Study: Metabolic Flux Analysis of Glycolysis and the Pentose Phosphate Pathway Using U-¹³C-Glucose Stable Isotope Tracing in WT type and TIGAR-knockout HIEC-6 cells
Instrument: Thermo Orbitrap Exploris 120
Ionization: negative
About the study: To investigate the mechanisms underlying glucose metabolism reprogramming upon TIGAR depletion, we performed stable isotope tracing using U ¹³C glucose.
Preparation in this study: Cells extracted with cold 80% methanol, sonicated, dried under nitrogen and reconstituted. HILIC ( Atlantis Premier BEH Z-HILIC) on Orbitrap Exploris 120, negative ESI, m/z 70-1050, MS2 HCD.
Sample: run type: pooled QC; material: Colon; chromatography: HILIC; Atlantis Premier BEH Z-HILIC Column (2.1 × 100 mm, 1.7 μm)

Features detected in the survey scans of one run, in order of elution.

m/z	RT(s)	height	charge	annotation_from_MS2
163.8403	233	3.5e6	-
165.8373	233	3.3e6	-
322.0690	233	1.8e6	1
335.0684	233	1.6e6	1
513.1458	234	1.3e7	1
158.9390	234	3.1e6	-
368.9625	234	1.4e6	-
89.0243	234	1.8e6	-
565.2295	234	6.5e6	1
120.0316	234	3.0e6	-
93.0206	234	1.9e6	-
79.9560	234	1.6e6	-
327.1309	234	1.5e6	-
237.0913	235	5.0e8	1
475.1900	235	2.1e7	1	C16H35N4O8S2-
337.0167	235	1.1e7	1
202.0788	235	6.3e6	1
203.0868	235	3.3e6	-
515.1426	235	2.0e6	1
79.9577	235	1.5e6	-
201.0708	235	1.5e6	-
444.1656	235	3.1e6	1
354.0297	235	1.2e6	-
770.2067	236	1.1e7	1
568.0841	236	7.9e6	1
769.2081	236	5.7e6	-
206.0669	236	2.8e6	-	C7H12NO6-
365.9622	236	2.2e7	1
497.1720	236	1.1e7	1
369.9558	236	2.9e6	-
329.9855	236	2.8e6	1
165.8373	237	3.7e6	-
322.0690	237	2.3e6	-
134.8946	237	1.0e7	-
163.8403	237	3.6e6	-
136.8917	237	3.3e6	-
167.8343	237	1.2e6	-
135.8948	237	1.1e6	1
194.9058	239	3.4e6	-
116.9285	239	5.7e6	-
319.0944	240	3.5e6	-
317.9764	240	1.8e6	-
567.0064	240	1.3e6	-
563.9860	240	1.3e6	-
116.9725	241	5.2e6	-
399.9797	241	2.3e6	-
118.9695	241	1.9e6	-
480.9848	241	1.8e6	-
649.0087	241	1.4e6	-
481.9830	241	5.3e6	1
526.9873	241	4.3e6	-
444.9846	241	3.6e6	-
610.9884	241	1.4e6	-
692.9925	241	1.2e6	-
141.0169	241	3.9e8	-
799.0464	241	5.7e6	-
362.9814	241	5.3e6	-
280.9786	241	5.1e6	-
608.9905	241	3.6e6	-
537.0170	241	1.6e6	-
701.0224	241	1.5e6	-
364.9785	241	1.4e6	-
282.9756	241	1.4e6	-
854.9993	241	1.2e6	-
106.7838	241	1.2e6	-
120.0315	242	4.0e6	-
143.0210	242	3.9e6	-
772.9957	242	2.1e6	-
79.5608	242	2.0e6	-
198.9755	242	1.7e6	-
446.9821	242	1.5e6	-
305.0230	242	3.5e8	1
879.0442	242	4.9e7	-
961.0469	242	3.5e7	1
635.0400	242	1.3e7	1
224.0233	242	1.1e7	-
1043.0500	242	8.2e6	1
690.9939	242	3.8e6	-
619.0193	242	2.1e6	-
528.9842	242	1.8e6	-
127.0013	242	1.3e6	-
387.0259	242	3.3e8	-
551.0321	242	2.9e8	1
633.0350	242	2.6e8	-
469.0290	242	2.4e8	1
715.0381	242	2.1e8	1
797.0413	242	8.7e7	-
70.3377	242	1.3e7	-
79.4493	242	1.1e7	-
1002.0484	242	6.9e6	1
88.5608	242	4.2e6	-
961.5486	242	3.7e6	-
390.0335	242	1.6e6	-
202.0788	243	2.9e7	1
203.0868	243	1.9e7	-
201.0709	243	8.7e6	-
881.0493	243	4.1e6	-
920.0459	243	3.5e6	2
225.0243	243	2.3e6	-
800.0491	243	1.4e6	-
